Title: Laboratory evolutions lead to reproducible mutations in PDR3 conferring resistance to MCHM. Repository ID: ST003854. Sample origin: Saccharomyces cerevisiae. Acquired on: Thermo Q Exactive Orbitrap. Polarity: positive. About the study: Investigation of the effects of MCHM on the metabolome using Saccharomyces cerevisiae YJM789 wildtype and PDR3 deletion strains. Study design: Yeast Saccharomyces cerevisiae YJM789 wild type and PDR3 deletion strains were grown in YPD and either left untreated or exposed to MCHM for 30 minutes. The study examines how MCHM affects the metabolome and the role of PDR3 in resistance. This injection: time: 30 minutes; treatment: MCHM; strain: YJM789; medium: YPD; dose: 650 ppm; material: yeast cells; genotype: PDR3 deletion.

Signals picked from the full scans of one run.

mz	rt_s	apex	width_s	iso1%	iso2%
430.230	119	7.0e6	4	18	-
190.119	119	5.4e6	4	-	-
187.072	119	5.2e6	5	6	-
529.262	119	3.4e6	3	-	-
393.180	119	3.3e6	4	15	-
258.110	119	3.4e8	5	8	1
195.088	119	4.9e7	3	8	-
280.092	119	1.9e7	5	9	-
248.124	119	9.6e6	3	10	-
84.065	119	4.6e6	3	-	-
204.098	119	3.5e6	4	-	-
205.082	120	9.1e7	4	7	1
216.063	120	3.1e7	4	6	-
249.108	120	6.2e6	4	10	-
221.114	120	5.5e6	4	-	-
145.097	120	5.0e6	4	14	-
443.225	120	4.8e6	4	19	-
515.213	120	4.0e6	3	21	-
371.709	120	3.3e6	3	30	-
186.124	121	2.8e7	3	9	-
159.077	121	1.7e7	4	7	-
177.087	121	1.4e7	4	7	-
258.156	121	6.5e6	3	10	-
277.103	121	2.8e6	4	-	-
83.061	122	1.4e8	6	-	-
176.103	122	5.4e7	4	7	-
258.145	122	9.6e6	4	12	-
522.220	122	8.7e6	3	23	-
320.109	122	4.4e6	4	14	-
272.135	122	4.0e6	3	13	-
592.273	122	3.3e6	3	31	-
276.119	123	3.3e7	3	10	-
488.235	123	1.2e7	4	23	3
655.342	123	3.9e6	4	29	7
430.194	123	7.1e6	3	17	-
163.072	123	4.9e6	2	-	-
473.236	123	4.0e6	3	-	-
345.177	123	3.9e6	4	13	-
248.088	123	3.4e6	3	10	-
253.093	123	3.3e6	3	-	-
519.241	123	3.0e6	4	22	-
191.066	124	3.7e7	3	7	-
446.225	124	9.0e6	3	-	-
218.114	124	4.9e6	3	-	-
244.130	124	4.9e6	3	-	-
263.088	124	4.4e6	4	-	-
319.162	124	3.2e6	3	13	-
110.021	125	9.9e6	12	-	-
230.150	125	5.9e6	4	11	-
252.108	125	3.2e6	5	10	10
235.093	126	7.6e6	6	9	-
61.040	127	3.6e7	3	-	-
244.141	127	9.7e6	3	9	-
83.061	127	1.3e8	9	-	-
207.098	127	1.0e7	3	8	-
225.099	127	7.4e6	3	9	-
712.363	128	3.2e6	3	34	-
531.242	128	2.9e6	3	-	-
146.081	129	8.0e6	10	-	-
221.077	129	4.9e6	4	7	22
271.152	129	3.5e6	3	-	-
248.124	129	3.1e6	4	-	-
61.041	130	3.8e7	9	-	-
204.098	130	1.4e7	3	7	-
216.135	130	6.8e6	4	9	-
343.162	130	3.6e6	3	12	-
275.135	131	1.0e7	3	11	-
329.157	131	5.9e6	3	12	-
363.151	131	4.1e6	3	12	-
234.109	131	4.1e6	6	8	-
485.236	131	4.7e6	3	-	-
420.173	131	4.4e6	4	15	-
243.146	132	4.9e6	3	11	-
292.114	132	4.9e6	4	11	-
190.083	133	1.3e7	3	7	-
193.082	133	5.4e6	3	-	-
307.080	133	3.2e6	3	24	-
317.146	134	1.1e7	3	13	-
202.119	134	3.3e6	3	-	-
83.061	135	1.4e8	6	5	-
110.021	135	1.0e7	6	-	-
543.242	135	4.0e6	4	26	-
558.253	135	2.9e6	3	26	-
446.189	135	6.4e6	4	18	-
375.151	136	3.8e6	3	-	-
574.247	137	6.2e6	4	24	5
184.074	138	6.1e6	12	5	-
430.194	138	3.9e6	4	17	-
193.068	139	1.9e7	4	14	-
385.129	139	5.9e6	3	16	-
432.173	139	4.4e6	4	14	-
83.061	139	1.4e8	19	-	-
61.041	139	4.2e7	10	-	-
148.061	139	6.5e6	24	-	-
102.067	139	3.5e6	70	-	-
610.284	140	4.4e6	4	32	7
162.076	140	3.1e6	4	7	-
390.162	141	1.3e7	4	15	-
462.184	141	3.7e6	3	19	-
303.146	142	2.9e6	3	-	-
277.140	143	1.8e7	4	11	-
139.074	143	1.5e7	4	-	-
229.130	143	1.2e7	3	9	-
61.041	143	3.9e7	3	-	-
203.151	143	9.3e6	4	8	-
84.064	143	5.5e6	10	-	-
159.587	143	3.5e6	4	-	-
309.138	144	1.3e7	3	15	-
155.073	144	7.0e6	4	14	-
169.098	144	4.3e6	4	-	-
575.281	144	4.0e6	3	62	-
188.074	144	3.2e6	3	-	-
189.160	145	1.7e7	4	10	-
269.161	145	1.5e7	5	13	-
175.144	145	1.5e7	3	9	-
187.144	145	4.5e6	3	17	-
223.989	145	2.9e6	6	-	-
61.041	146	3.8e7	6	-	-
180.137	146	1.2e7	3	15	-
183.611	146	1.0e7	3	19	-
153.573	146	7.9e6	3	14	-
161.129	146	3.3e6	4	-	-
70.066	146	3.1e6	3	-	-
228.663	146	2.8e6	3	20	-
265.112	147	2.0e8	4	12	4
133.060	147	1.3e8	2	-	-
88.064	147	6.0e7	2	-	-
133.561	147	1.6e7	2	-	-
144.605	147	1.3e7	3	-	-
223.075	147	1.2e7	4	7	5
144.048	147	9.2e6	4	6	-
255.145	147	8.7e6	3	12	-
260.197	147	8.3e6	4	12	-
173.129	147	7.0e6	2	-	-
135.084	147	6.9e6	3	-	-
134.058	147	5.9e6	2	-	-
253.130	147	5.5e6	4	-	-
179.129	147	4.5e6	2	-	-
288.203	147	4.2e6	3	-	-
174.088	147	4.1e6	3	-	-
208.647	147	3.6e6	3	-	-
163.595	147	3.1e6	3	-	-
207.640	147	2.9e6	3	26	-
156.077	147	4.6e8	5	6	-
85.574	147	2.9e7	3	-	-
147.113	147	2.7e7	2	-	-
130.602	147	2.5e7	3	-	-
173.116	147	1.5e7	3	14	-
110.072	147	1.1e7	5	7	-
88.565	147	8.1e6	6	-	-
151.116	147	5.7e6	3	16	-
230.621	147	3.7e6	2	-	-
131.104	147	3.3e6	4	-	-
175.119	148	1.3e9	6	7	-
108.577	148	6.4e7	4	-	-
176.117	148	2.0e7	6	5	-
349.231	148	1.8e7	4	11	-
94.574	148	8.0e6	2	-	-
112.087	148	7.2e6	6	9	-
109.079	148	6.0e6	6	-	-
130.098	148	5.1e6	6	13	-
65.563	148	5.1e6	4	-	-
214.635	149	1.4e7	5	18	-
70.066	149	1.2e7	5	5	-
158.093	149	3.8e6	6	-	-
159.113	149	3.6e6	6	22	-
133.097	149	3.2e6	2	-	-
129.090	149	3.0e6	5	-	-
175.125	150	5.0e6	6	-	-
74.061	151	4.2e7	2	-	-
84.081	151	1.7e7	2	8	-
222.614	151	2.9e6	3	-	-
94.574	151	7.6e7	3	0	-
71.571	151	2.6e7	3	-	-
136.590	151	1.3e7	4	-	-
129.103	151	7.4e6	3	7	-
639.329	151	4.4e6	4	74	-
137.598	151	3.4e6	4	-	-
147.113	152	5.9e8	6	7	-
130.087	152	1.4e8	6	0	-
51.058	152	6.1e6	6	-	-
60.045	152	5.7e6	3	-	-
74.563	152	4.7e6	6	-	-
272.172	152	4.5e6	4	13	-
148.110	152	4.4e6	6	7	-
307.084	152	3.6e6	8	29	-
67.055	152	3.2e6	6	-	-
115.087	153	3.2e7	7	2	-
84.081	153	2.7e7	5	5	-
131.090	153	8.5e6	5	7	8
95.076	153	7.1e6	6	-	-
92.085	153	6.9e6	6	-	-
227.114	153	6.3e6	5	12	-
166.108	153	3.4e6	4	16	-
71.571	154	2.7e7	5	-	-
123.595	154	1.1e7	4	-	-
133.097	155	9.8e7	5	6	-
116.071	155	3.0e7	6	6	-
122.587	155	8.9e6	4	-	-
246.182	155	5.8e6	6	11	-
278.664	155	5.4e6	6	21	-
181.095	155	3.8e6	3	13	-
244.166	155	3.6e6	12	14	-
195.124	155	3.3e6	9	20	-
83.061	155	1.3e8	14	5	-
61.041	155	4.2e7	8	-	-
64.017	155	8.8e6	92	2	-
264.661	155	3.2e6	4	23	-
362.709	157	3.8e6	7	36	-
128.071	157	3.1e6	7	-	-
308.687	157	2.8e6	3	35	-
110.021	158	1.7e7	23	-	-
544.773	158	6.5e6	4	59	-
152.105	158	3.1e6	6	12	-
163.108	159	8.2e6	3	-	-
419.233	160	9.3e6	3	42	-
329.164	160	4.6e6	4	29	-
174.118	160	3.2e6	8	15	-
309.666	160	2.7e7	3	33	-
257.125	160	1.2e7	5	10	-
328.193	160	5.9e6	4	31	-
618.325	160	4.3e6	3	32	-
392.222	161	2.6e7	3	37	-
163.108	161	2.4e7	2	7	-
322.672	161	1.5e7	3	29	-
165.101	161	1.4e7	6	13	-
216.627	161	7.4e6	5	18	-
114.061	161	7.0e6	6	-	-
329.194	161	5.9e6	6	12	-
339.664	161	5.8e6	3	29	-
292.674	161	5.0e6	3	29	-
581.815	161	4.6e6	3	54	-
128.071	161	4.0e6	10	6	-
61.041	162	3.9e7	4	-	-
277.656	162	5.0e6	5	23	-
167.111	163	9.8e6	5	16	-
390.212	163	5.8e6	4	40	-
351.183	163	5.4e6	3	33	-
299.172	163	4.2e6	4	30	-
245.061	163	3.7e6	10	17	-
489.115	163	3.1e6	11	17	-
561.763	164	5.6e6	3	58	-
243.109	164	4.6e6	4	-	-
246.156	164	3.6e6	6	-	-
200.619	164	3.1e6	5	-	-
213.099	164	4.8e7	5	8	-
107.053	164	3.7e7	3	-	-
156.077	164	2.6e7	4	-	-
127.566	164	1.3e7	3	-	-
142.572	164	3.9e6	4	-	-
284.136	164	3.9e6	4	11	-
107.555	164	3.4e6	3	-	-
145.577	164	2.9e6	4	-	-
186.616	165	2.0e7	4	17	-
372.224	165	1.3e7	4	17	-
427.230	165	1.0e7	3	41	-
218.150	165	7.9e6	4	10	-
317.664	165	6.7e6	3	36	-
601.297	165	3.8e6	4	72	-
472.228	165	3.2e6	4	47	-
321.185	165	2.9e6	3	32	-
418.723	166	1.7e7	3	41	-
109.579	166	4.9e6	4	-	-
372.206	166	4.6e6	4	41	-
293.651	166	4.1e6	4	23	-
207.621	166	4.1e6	3	19	-
321.172	167	3.2e7	4	29	-
175.119	167	1.5e7	5	-	-
216.614	167	1.4e7	4	15	-
285.654	167	1.2e7	4	25	-
238.618	167	1.2e7	3	19	-
341.686	167	9.2e6	4	33	-
385.196	167	6.8e6	4	39	-
478.252	167	6.1e6	3	52	-
152.093	167	6.0e6	4	10	-
200.076	167	5.6e6	4	18	-
476.229	167	4.8e6	3	18	-
304.162	167	4.7e6	4	11	22
641.337	167	4.1e6	4	31	-
152.585	167	3.9e6	3	-	-
303.178	167	3.5e6	4	11	-
399.145	167	3.1e6	4	19	-
143.579	167	3.0e6	4	-	-
532.778	167	2.8e6	5	59	-
116.574	168	1.8e7	5	-	-
553.292	168	1.6e7	3	59	-
272.640	168	7.1e6	5	22	-
276.156	168	6.4e6	3	11	-
138.582	168	4.4e6	4	-	-
577.785	168	4.2e6	4	64	-
138.090	168	3.8e6	4	-	-
276.167	168	3.4e6	5	-	-
138.587	168	3.0e6	4	-	-
232.141	168	7.7e7	4	8	-
204.135	168	1.3e7	4	8	-
102.571	168	1.1e7	4	-	-
202.611	168	1.1e7	3	18	-
124.584	168	6.0e6	4	-	-
248.161	168	5.9e6	4	10	-
137.087	168	4.3e6	5	-	-
123.084	168	4.2e6	4	-	-
430.212	168	3.1e6	3	45	-
181.095	169	4.5e7	4	14	-
361.183	169	1.4e7	4	13	3
208.617	169	6.1e6	4	18	-
61.041	170	4.2e7	9	-	-
174.088	170	2.1e7	4	14	-
384.206	170	8.0e6	5	37	-
347.168	170	5.7e6	4	11	-
167.092	171	1.1e7	4	14	-
154.990	171	1.0e7	4	-	-
333.177	171	5.4e6	4	14	-
153.095	171	4.3e6	4	-	-
133.585	171	3.4e6	6	-	-
391.202	172	6.0e6	4	39	-
427.710	172	5.6e6	5	38	-
274.638	172	3.8e6	5	23	-
117.577	172	6.1e6	3	-	-
234.145	172	4.2e6	4	10	-
314.656	172	3.0e6	4	29	-
307.649	172	2.9e6	5	26	-
397.675	172	2.9e6	4	40	-
154.990	173	3.1e7	3	-	-
392.204	173	8.0e6	4	42	-
287.646	173	6.5e6	3	26	-
224.611	173	5.4e6	4	19	-
470.236	173	4.1e6	4	51	-
406.207	173	3.7e6	3	38	-
409.188	173	3.2e6	5	38	-
426.720	173	3.0e6	4	44	-
351.675	173	2.8e6	4	29	-
483.244	174	7.5e6	3	44	-
294.641	174	6.9e6	4	23	-
217.604	174	6.6e6	4	17	-
210.608	174	3.4e6	4	18	-
98.513	175	2.6e7	6	-	-
89.507	175	2.2e7	6	-	-
109.023	175	1.3e7	24	7	-
83.061	176	1.0e8	3	-	-
666.832	176	3.8e6	4	60	-
547.766	176	3.4e6	4	61	-
309.646	176	3.5e6	3	27	-
168.082	176	3.3e6	4	15	-
83.061	177	1.0e8	4	-	-
89.507	177	2.1e7	8	-	-
110.522	177	1.8e7	23	-	-
130.534	178	9.7e6	22	-	-
110.519	178	2.9e6	24	-	-
61.041	181	4.3e7	5	-	-
90.508	181	3.4e6	12	-	-
94.046	182	3.6e6	14	-	-
111.040	183	6.9e6	25	-	-
270.821	184	5.2e6	4	37	-
83.061	185	1.1e8	19	5	-
61.041	185	4.6e7	6	-	-
139.988	185	1.2e7	3	4	36
111.021	186	2.1e8	5	0	6
131.534	186	7.8e7	5	1	5
94.046	186	4.2e7	3	-	-
132.532	186	3.3e7	5	-	-
111.520	186	2.5e7	4	-	-
111.522	186	1.8e7	5	-	-
90.508	186	1.7e7	5	-	-
186.981	186	1.3e7	4	5	14
226.012	186	8.4e6	5	7	42
132.036	186	8.3e6	5	-	-
91.505	186	6.9e6	5	-	-
112.520	186	6.6e6	4	-	-
158.986	186	5.9e6	5	-	-
95.044	186	5.6e6	3	-	-
185.984	186	5.5e6	3	-	-
99.513	186	4.5e6	5	4	-
181.015	186	3.9e6	4	6	38
100.012	186	3.8e6	4	-	-
73.532	186	3.2e6	3	-	-
120.026	186	2.9e6	4	-	-
109.522	187	1.3e7	6	-	-
181.989	187	3.4e6	6	10	74
110.021	188	2.2e8	23	0	37
182.985	188	5.4e7	22	5	63
154.990	188	3.7e7	16	5	39
98.513	188	2.7e7	17	-	-
89.507	188	2.3e7	5	-	-
113.964	188	5.9e6	22	-	-
119.523	188	5.3e6	24	-	-
141.959	188	5.1e6	22	-	-
196.017	188	4.7e6	22	7	32
224.012	188	4.7e6	22	-	-
180.990	188	3.5e6	22	4	10
201.991	188	3.3e6	22	-	-
94.046	188	1.1e8	3	0	-
151.036	188	2.1e7	4	4	14
95.044	188	1.6e7	3	-	-
94.546	188	1.2e7	5	-	-
114.559	188	1.1e7	4	-	-
123.041	188	1.1e7	5	4	14
94.547	188	8.3e6	4	-	-
73.533	188	8.1e6	3	-	-
164.067	188	6.7e6	4	10	13
103.549	188	5.4e6	4	-	-
